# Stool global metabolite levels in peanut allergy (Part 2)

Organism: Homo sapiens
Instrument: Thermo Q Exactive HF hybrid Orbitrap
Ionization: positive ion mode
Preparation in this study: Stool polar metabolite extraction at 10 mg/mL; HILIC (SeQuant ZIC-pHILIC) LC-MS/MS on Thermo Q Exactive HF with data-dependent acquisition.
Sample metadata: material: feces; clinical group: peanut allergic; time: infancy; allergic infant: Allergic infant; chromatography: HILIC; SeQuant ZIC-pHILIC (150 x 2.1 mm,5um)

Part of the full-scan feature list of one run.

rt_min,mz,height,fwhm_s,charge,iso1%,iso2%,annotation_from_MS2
10.11,373.1717,2.5e7,16,1,5,-,C15H25N4O7+
10.11,147.0764,2.1e6,16,1,5,-,
10.14,206.1027,1.8e6,11,1,7,-,
10.14,733.2649,1.4e6,37,-,-,-,
10.19,264.1082,2.5e6,11,1,5,-,C10H18NO7+
10.25,104.0711,7.6e7,15,1,4,-,
10.25,459.2086,7.3e6,11,1,10,2,
10.27,231.0980,9.7e5,32,1,8,-,C9H15N2O5+
10.29,203.1394,4.1e6,15,1,4,-,
10.29,150.0764,1.7e6,25,1,4,-,
10.37,168.0770,7.5e6,13,1,3,-,
10.37,230.1140,1.5e6,15,1,7,-,
10.37,244.0932,1.4e6,10,1,6,-,
10.37,388.2071,1.3e6,38,-,-,-,
10.42,117.0744,5.8e6,6,1,3,-,
10.42,70.0660,1.7e6,6,-,-,-,
10.45,148.0607,1.0e6,20,1,4,-,
10.47,378.1273,4.0e6,23,-,-,-,C15H21N3NaO7+
10.49,310.1134,5.7e6,10,1,4,1,C11H20NO9+
10.49,177.0873,3.0e6,16,1,3,-,
10.54,227.1029,2.1e6,29,-,-,-,
10.54,152.1284,2.1e6,21,-,-,-,
10.54,135.1019,1.8e6,31,-,-,-,
10.54,114.0918,1.0e6,34,-,-,-,
10.56,351.1588,1.8e7,16,1,8,1,
10.56,212.0953,1.1e7,63,-,-,-,
10.56,245.1134,8.9e6,43,-,-,-,
10.56,132.1022,1.9e6,52,-,-,-,
10.58,134.0814,2.7e6,22,1,2,-,
10.58,235.1808,1.4e6,29,-,-,-,C14H23N2O+
10.67,178.0713,1.8e6,24,-,-,-,
10.67,213.0987,1.5e6,17,-,-,-,C8H13N4O3+
10.67,174.0877,1.4e6,13,-,-,-,
10.74,150.0586,3.7e6,11,1,3,2,
10.74,133.0321,1.6e6,10,-,-,-,
10.74,190.0714,1.6e6,10,1,4,-,C7H12NO5+
10.74,229.1187,1.2e6,25,-,-,-,
10.84,407.1662,3.6e6,13,1,9,1,C16H27N2O10+
10.86,236.1129,5.4e6,11,1,4,-,C9H18NO6+
10.92,120.0659,2.6e8,16,1,5,1,
10.92,102.0555,2.5e7,15,1,2,-,
10.92,74.0608,7.8e6,14,-,-,-,
10.94,125.0762,6.5e6,14,-,-,-,
10.96,120.0420,1.4e6,14,3,14,-,
10.96,120.0901,9.9e5,13,1,9,-,
11.00,156.0769,3.2e7,16,1,4,-,
11.00,383.2022,1.3e6,19,1,17,-,C16H27N6O5+
11.02,355.1975,2.7e7,19,1,6,1,C16H27N4O5+
11.02,132.0657,2.4e7,14,1,2,-,
11.02,165.0881,2.1e7,15,-,-,-,
11.02,110.0717,1.3e6,14,-,-,-,C5H8N3+
11.07,229.1185,9.3e5,20,-,-,-,
11.09,146.0812,2.4e7,21,1,3,-,
11.09,132.0769,4.9e6,13,1,2,-,
11.09,164.0919,3.9e6,13,-,-,-,
11.12,351.2263,1.1e6,14,1,15,-,
11.12,90.0708,9.4e5,10,-,-,-,
11.12,378.1519,8.8e5,14,1,15,-,
11.14,90.0400,1.2e6,8,-,-,-,
11.14,351.2286,1.0e6,14,1,17,-,
11.16,264.1189,2.2e6,14,1,6,-,C9H18N3O6+
11.16,420.1970,2.2e6,21,1,17,-,
11.19,90.0556,2.3e8,18,1,0,-,
11.19,259.0924,1.3e8,16,1,10,-,
11.19,348.1399,3.8e7,12,1,6,1,
11.19,91.0588,9.1e6,18,1,8,-,
11.19,276.1193,2.1e6,16,1,9,-,
11.19,281.0738,1.4e6,15,1,11,-,C10H14N2NaO6+
11.19,539.1600,1.0e6,11,1,20,-,C20H28N4NaO12+
11.19,517.1760,9.8e5,11,1,18,-,C20H29N4O12+
11.19,517.1798,9.5e5,14,1,18,-,C20H29N4O12+
11.22,94.0625,2.5e6,14,-,-,-,
11.22,276.1185,2.4e6,17,1,8,-,
11.22,90.0404,1.3e6,11,1,3,-,
11.22,281.0750,1.2e6,20,-,-,-,C10H14N2NaO6+
11.22,131.0819,1.0e6,15,1,8,-,
11.22,247.0929,9.6e5,14,1,8,-,
11.28,129.0661,3.5e6,14,-,-,-,
11.29,217.1295,1.6e7,14,1,3,-,
11.29,264.1194,9.0e5,7,-,-,-,C9H18N3O6+
11.32,148.0604,2.6e7,14,1,3,1,
11.32,279.1176,1.1e6,14,1,11,-,
11.35,146.1178,2.3e6,6,-,-,-,
11.35,400.1445,8.5e5,14,1,12,-,
11.37,279.1192,1.2e6,11,1,10,-,
11.37,150.0763,1.1e6,15,-,-,-,
11.40,190.0710,4.5e7,14,1,4,-,
11.40,229.1185,4.8e6,13,1,4,-,
11.40,172.0606,2.1e6,13,1,7,-,
11.42,334.1244,7.5e6,13,1,4,1,C12H20N3O8+
11.45,126.0222,3.7e7,15,1,1,2,
11.45,130.0501,9.6e6,27,1,2,-,
11.45,143.0487,1.5e6,11,-,-,-,
11.45,84.0450,1.4e6,14,-,-,-,
11.45,235.1808,1.4e6,37,-,-,-,
11.48,245.0770,1.7e8,14,1,10,-,
11.48,262.1034,8.9e6,11,1,4,1,
11.48,143.0489,1.6e6,14,-,-,-,
11.48,370.0902,1.3e6,12,1,9,-,
11.48,267.0578,1.0e6,13,1,8,-,
11.48,134.0451,8.5e5,8,-,-,-,
11.51,147.0765,1.9e7,14,1,3,-,
11.51,227.1028,2.6e6,22,1,7,-,PyroGlu-Pro; C10H14N2O4 [M+H]+
11.51,489.1476,2.1e6,11,1,12,4,
11.51,286.1040,8.5e5,11,1,12,-,
11.53,189.1235,3.2e7,14,1,5,-,
11.53,146.0926,3.7e6,13,1,3,-,
11.53,146.1179,2.0e6,6,-,-,-,
11.53,132.1022,1.2e6,22,-,-,-,
11.56,148.0968,8.0e6,14,1,3,-,
11.61,245.1127,1.1e7,38,-,-,-,C10H17N2O5+
11.61,190.1189,1.5e6,10,1,6,-,
11.61,310.0964,1.1e6,15,1,13,5,
11.65,310.0942,1.2e6,15,1,12,4,
11.68,420.1975,9.8e6,11,1,7,1,C17H30N3O9+
11.70,175.1078,2.8e7,13,1,3,-,
11.70,134.0814,5.8e6,13,-,-,-,
11.70,84.0451,2.7e6,13,-,-,-,
11.70,244.1660,2.6e6,14,1,6,-,
11.70,154.0745,2.5e6,10,-,-,-,
11.70,248.1127,2.3e6,9,1,8,-,
11.72,148.0605,9.6e7,12,1,5,-,glutamic acid; C5H9NO4 [M+H]+
11.72,264.1189,4.1e6,11,1,4,-,
11.72,102.0555,1.9e6,10,-,-,-,
11.77,104.0900,1.7e6,6,-,-,-,
11.77,176.1032,1.5e6,15,1,3,-,
11.77,233.0758,9.3e5,11,1,10,-,
11.77,233.0776,8.4e5,14,1,11,-,
11.79,176.0557,4.4e6,14,1,4,-,
11.79,104.0516,2.5e6,13,-,-,-,
11.86,128.0711,1.2e6,18,-,-,-,
11.88,104.0900,3.8e6,11,1,6,-,
11.88,68.0502,1.1e6,17,-,-,-,
11.91,104.0711,6.6e8,21,1,6,-,
11.91,87.0447,1.0e8,18,1,0,-,
11.91,86.0607,8.7e7,18,1,4,-,
11.91,69.0343,7.2e6,18,-,-,-,
11.91,88.0480,3.9e6,18,1,4,-,
11.91,100.0762,1.6e6,18,-,-,-,
11.91,105.0682,1.5e6,15,-,-,-,
11.93,101.0602,2.5e6,16,-,-,-,
11.96,118.0865,3.4e7,19,1,2,-,
11.96,104.0520,3.9e6,11,1,5,-,
11.96,104.0906,3.3e6,17,-,-,-,
12.00,373.1731,1.0e6,16,1,13,-,
12.02,134.0449,4.2e7,13,1,2,-,
12.02,373.1704,9.5e5,13,1,17,-,
12.05,104.0907,2.2e6,8,-,-,-,
12.07,104.0522,1.7e6,5,-,-,-,
12.11,76.0400,6.8e6,15,1,2,-,
12.11,88.0399,2.4e6,17,-,-,-,
12.13,104.0524,9.9e5,9,-,-,-,
12.16,230.1864,9.5e6,15,-,-,-,
12.18,106.0503,5.2e7,15,1,3,-,
12.18,118.0615,1.0e7,12,1,1,-,
12.18,110.0574,1.1e6,9,-,-,-,
12.22,134.0813,1.1e7,15,1,2,-,
12.31,176.1031,4.6e7,15,1,5,-,
12.31,159.0766,7.7e6,13,1,2,-,
12.31,120.0659,2.1e6,67,-,-,-,
12.34,190.0712,5.4e6,14,1,3,-,C7H12NO5+
12.34,198.0853,2.1e6,10,1,2,-,
12.36,245.1134,1.0e7,14,1,3,-,
12.43,272.1717,1.0e7,32,1,4,-,C11H22N5O3+
12.45,246.1562,3.1e6,15,1,3,12,C9H20N5O3+
12.47,345.1769,1.5e6,13,1,5,2,C14H25N4O6+
12.51,168.0293,1.2e7,22,-,-,-,
12.56,244.1298,4.5e6,12,1,3,-,
12.58,180.0868,7.1e6,41,1,3,-,
12.58,218.1501,5.7e6,15,1,2,-,
12.58,170.1655,9.6e5,47,-,-,-,
12.66,244.1657,1.2e7,43,1,5,-,
12.66,258.1450,5.7e6,14,1,3,-,C11H20N3O4+
12.66,231.0978,2.9e6,13,1,3,-,
12.73,172.0718,1.1e7,17,1,4,-,
12.73,162.0762,9.5e6,37,1,4,-,
12.75,286.1509,1.1e7,14,1,5,1,C11H20N5O4+
12.81,272.1355,8.3e6,14,1,3,-,
12.81,92.0712,1.3e6,21,-,-,-,
12.83,173.1650,4.7e6,23,1,5,-,
12.85,372.1879,2.6e6,13,1,5,1,C15H26N5O6+
12.85,114.0918,1.5e6,105,-,-,-,
12.85,426.1621,1.2e6,11,1,8,2,
12.92,116.0710,1.1e7,79,1,3,-,
12.92,146.1178,1.6e6,5,-,-,-,
13.12,204.1345,8.5e6,16,1,5,-,
13.12,234.1451,1.6e6,12,1,3,-,
13.12,522.2041,1.3e6,20,1,10,3,
13.15,132.1022,1.3e6,113,-,-,-,
13.21,232.1406,4.6e6,15,1,2,-,
13.21,527.1593,1.4e6,33,1,10,3,
13.42,235.1805,2.3e6,147,-,-,-,C14H23N2O+
13.46,139.0181,1.1e6,110,-,-,-,
13.52,247.1402,1.2e6,11,1,3,-,C9H19N4O4+
13.67,123.1000,2.6e6,40,-,-,-,
13.67,148.1332,2.5e6,18,1,4,-,
13.67,106.0736,1.0e6,37,-,-,-,
13.74,295.1498,1.7e6,13,1,6,-,C11H23N2O7+
13.76,122.0967,3.0e7,48,-,-,-,
13.80,105.0703,1.4e7,47,-,-,-,
13.80,152.1283,2.7e6,101,-,-,-,C6H18NO3+
13.82,159.1492,7.2e7,26,1,9,-,
13.82,86.0970,1.1e6,28,1,4,-,
13.82,142.1228,9.2e5,22,1,6,-,
13.84,164.0670,1.7e6,106,-,-,-,
13.93,212.0953,9.9e6,130,-,-,-,
13.93,177.1024,1.5e6,34,1,7,-,
13.95,135.1018,2.2e6,101,-,-,-,
14.08,471.2197,8.5e5,22,1,23,-,
14.13,337.1715,1.0e8,17,1,13,1,
14.26,233.1245,1.7e6,15,1,8,8,
14.29,291.1539,1.2e6,12,1,13,-,C12H23N2O6+
14.31,213.1373,2.0e6,11,-,-,-,
14.31,205.1185,1.4e6,15,1,11,-,C8H17N2O4+
14.33,309.1654,7.9e7,17,1,8,1,
14.36,291.1557,9.8e5,9,1,15,-,C12H23N2O6+
14.36,331.1461,9.2e5,21,1,16,-,C12H24N2NaO7+
14.38,226.2169,1.0e6,7,-,-,-,
14.38,84.0813,1.0e6,13,-,-,-,
14.41,212.1944,2.1e6,14,1,12,-,
14.43,226.2147,9.4e5,6,-,-,-,
14.45,70.0657,8.4e5,13,-,-,-,
14.48,213.1374,3.8e6,29,-,-,-,
14.50,196.1163,3.3e6,32,-,-,-,
14.52,212.1956,2.8e6,8,1,13,-,
14.52,212.0823,2.3e6,13,1,11,-,
14.52,226.2168,1.9e6,7,1,16,-,
14.52,228.1615,1.2e6,20,-,-,-,
14.57,227.1528,2.8e6,11,1,8,-,
14.59,212.1394,6.7e8,37,1,12,-,
14.59,226.1550,5.1e8,32,1,12,-,
14.59,195.1128,4.9e7,36,-,-,-,
14.59,234.1213,1.4e6,24,-,-,-,
14.62,212.0841,2.6e6,13,1,13,-,
14.64,209.1289,6.9e6,27,1,7,-,
14.64,226.0927,1.9e6,27,1,14,-,
14.71,227.1528,2.6e6,13,-,-,-,
14.77,212.0826,1.9e6,13,-,-,-,
14.77,226.2156,1.5e6,13,-,-,-,
14.77,145.1014,9.8e5,12,-,-,-,
14.77,228.1616,9.0e5,8,-,-,-,
14.84,145.1647,2.3e6,14,-,-,-,
14.88,145.1030,1.7e6,7,-,-,-,
14.93,145.1011,2.0e6,7,-,-,-,
14.99,145.1336,5.5e8,29,1,9,-,
15.06,128.1072,1.4e7,26,1,3,-,
15.06,145.1649,2.8e6,12,-,-,-,
15.06,145.1018,2.7e6,6,1,9,-,
15.08,86.0970,7.6e6,26,1,3,-,
15.08,147.1401,1.1e6,25,-,-,-,
15.08,147.1377,8.9e5,27,-,-,-,
15.10,146.1309,3.0e6,27,1,9,-,
15.12,145.1020,2.3e6,10,1,10,-,
15.16,145.1023,1.8e6,12,1,13,-,
15.27,76.0764,1.0e7,31,1,2,-,
15.38,188.1156,5.5e6,12,1,1,-,
15.45,104.0712,1.1e6,31,-,-,-,
15.47,228.1343,6.7e6,21,1,3,-,C10H18N3O3+
15.47,193.0975,2.1e6,24,-,-,-,
15.47,214.1550,2.0e6,18,1,4,-,C10H20N3O2+
15.49,242.1498,1.0e6,21,-,-,-,C11H20N3O3+
15.56,92.0712,1.7e6,24,1,1,-,
15.60,242.1504,8.6e5,11,1,10,-,C11H20N3O3+
15.66,131.1459,8.6e5,5,1,9,-,
15.70,131.1181,1.9e8,28,-,-,-,
15.73,132.1153,1.1e6,20,1,6,-,
15.75,104.1075,3.2e7,25,1,4,-,
15.75,131.1451,9.6e5,9,1,7,-,
15.75,72.0816,9.0e5,34,-,-,-,
15.75,131.0915,8.9e5,8,1,10,-,
15.77,114.0917,2.5e7,27,1,4,-,
15.77,132.1213,1.4e7,27,1,2,-,
15.81,131.1458,8.8e5,9,-,-,-,
15.83,74.0972,7.6e6,27,1,3,-,
15.91,228.1344,1.2e6,6,-,-,-,
15.98,90.0920,2.6e6,32,1,2,-,
16.06,136.0971,9.4e5,25,-,-,-,
16.15,200.1395,5.2e6,27,1,3,-,
16.17,175.1443,6.1e6,19,1,4,-,
16.17,235.1805,2.5e6,40,-,-,-,C14H23N2O+
16.17,132.1022,9.5e5,100,-,-,-,
16.19,166.1076,1.0e6,20,1,3,-,
16.28,182.1290,9.0e6,32,1,5,-,C9H16N3O+
16.28,265.1116,8.5e5,31,1,8,4,
16.30,104.0712,2.1e6,41,-,-,-,
16.45,203.1504,8.6e6,23,1,2,-,
16.47,128.9538,1.1e6,87,-,-,-,
16.73,152.0920,9.1e5,32,1,4,-,
16.82,104.0711,1.2e6,5,-,-,-,
16.82,226.1556,1.0e6,9,-,-,-,
16.84,138.0619,8.6e5,14,-,-,-,
16.84,121.0409,8.5e5,12,-,-,-,
16.88,138.1208,8.8e5,9,-,-,-,
16.90,121.0412,8.6e5,4,-,-,-,
16.96,138.1213,1.0e6,11,-,-,-,
16.96,121.0896,9.7e5,9,-,-,-,
16.96,138.0628,8.7e5,8,1,11,-,
16.99,212.1398,9.0e5,34,-,-,-,
17.01,91.0548,1.5e6,42,1,4,-,
17.03,138.0915,1.9e8,55,1,10,-,C8H12NO+
17.03,121.0651,1.7e8,55,1,10,-,C8H9O+
17.03,118.0655,2.5e6,48,-,-,-,
17.05,151.6256,5.3e6,19,-,-,-,
17.05,230.1500,9.5e5,16,1,10,-,C10H20N3O3+
17.07,103.0547,2.9e6,46,1,4,-,
17.09,138.0620,9.6e5,11,-,-,-,
17.15,138.1211,9.3e5,5,-,-,-,
17.15,121.0893,9.1e5,11,1,10,-,
17.28,189.1597,2.0e7,21,1,3,-,Nepsilon;nepsilon;nepsilon-trimethyllysine; C9H20N2O2 [M+H]+
17.28,190.1632,8.5e5,18,-,-,-,
17.39,186.1239,5.5e6,21,-,-,-,C8H16N3O2+
17.57,133.0973,6.6e7,25,1,6,-,
17.57,116.0710,2.2e7,26,1,3,-,
17.59,115.0870,5.3e6,24,1,2,-,
17.59,155.0793,2.1e6,21,-,-,-,
17.61,254.1612,4.7e7,40,1,10,-,
17.63,177.0873,1.5e6,18,1,3,-,C6H13N2O4+
18.02,212.1396,9.4e5,57,-,-,-,
18.04,173.1400,1.8e6,24,-,-,-,
18.06,216.1344,1.1e7,26,1,5,-,
18.06,117.1026,4.1e6,25,1,2,-,
18.06,100.0763,2.0e6,28,-,-,-,
18.14,243.1453,6.0e6,26,1,3,-,C10H19N4O3+
18.22,90.0920,9.3e5,26,1,2,-,
18.24,161.1286,2.0e6,20,1,4,-,
18.37,319.1612,1.9e6,21,1,4,-,C12H23N4O6+
18.50,133.5844,4.9e6,35,1,0,-,
18.52,175.1443,4.3e7,23,1,9,-,
18.54,266.1612,1.0e7,37,-,-,-,C12H20N5O2+
18.54,158.1178,1.7e6,19,1,4,-,
18.54,197.1264,1.2e6,18,1,3,-,
18.82,112.0874,1.2e6,35,-,-,-,
18.84,128.9538,1.1e6,76,-,-,-,
18.90,72.0816,4.1e6,35,1,4,-,
18.95,86.0971,5.8e6,53,-,-,-,
18.97,255.0975,3.4e6,30,-,-,-,C11H15N2O5 [M]+
18.99,104.0711,9.3e5,503,-,-,-,
19.14,228.1456,3.5e6,27,1,3,-,
19.29,147.1129,8.2e7,24,1,7,-,
19.29,130.0865,1.2e7,24,1,3,1,
19.31,132.1133,1.5e7,28,-,-,-,
19.31,169.0949,3.7e6,24,1,2,-,
19.31,84.0815,3.6e6,37,1,3,-,
19.31,155.1271,3.3e6,20,-,-,-,
19.31,191.1028,1.9e6,20,1,3,-,
19.40,115.0870,2.9e6,29,-,-,-,C5H11N2O+
19.46,285.1670,3.3e6,23,1,4,-,C11H21N6O3+
19.69,258.1562,1.3e6,22,-,-,-,C10H20N5O3+
20.08,137.0711,4.6e6,31,1,4,-,
20.23,100.1126,6.9e6,59,-,-,-,
20.32,175.1191,3.0e7,31,1,6,-,
20.40,185.1274,1.6e7,30,1,0,-,
20.62,214.1298,7.4e6,33,1,3,-,
20.75,244.1404,5.3e6,33,1,2,-,C9H18N5O3+
20.90,271.1512,1.3e6,25,1,4,-,
20.96,189.1347,1.2e6,21,1,2,-,C7H17N4O2+
21.81,132.1133,1.0e7,39,1,4,-,
22.28,144.0809,4.6e6,142,-,-,-,C10H10N+
22.48,85.0767,2.7e6,41,-,-,-,
22.60,161.1074,3.8e6,141,-,-,-,C10H13N2+
22.82,145.1085,1.4e6,33,-,-,-,
23.60,130.0977,1.4e6,52,-,-,-,
23.73,188.1759,1.2e7,307,1,9,-,
26.31,168.9461,2.1e6,33,-,-,-,
26.33,128.9537,9.3e6,33,1,0,-,
26.37,116.0822,2.1e6,46,1,2,-,
26.49,103.1235,6.1e6,353,-,-,-,
26.49,86.0971,4.7e6,355,1,5,-,
27.43,144.9276,1.1e6,19,-,-,-,
27.70,78.9564,1.5e6,44,-,-,-,
27.76,250.0510,1.7e6,35,-,-,-,
27.78,94.9302,1.3e7,26,-,-,-,
27.78,176.8754,8.7e6,21,1,0,21,
27.78,160.9015,3.9e6,32,1,0,10,
27.78,96.9283,2.1e6,24,-,-,-,
27.78,138.9196,1.2e6,21,-,-,-,
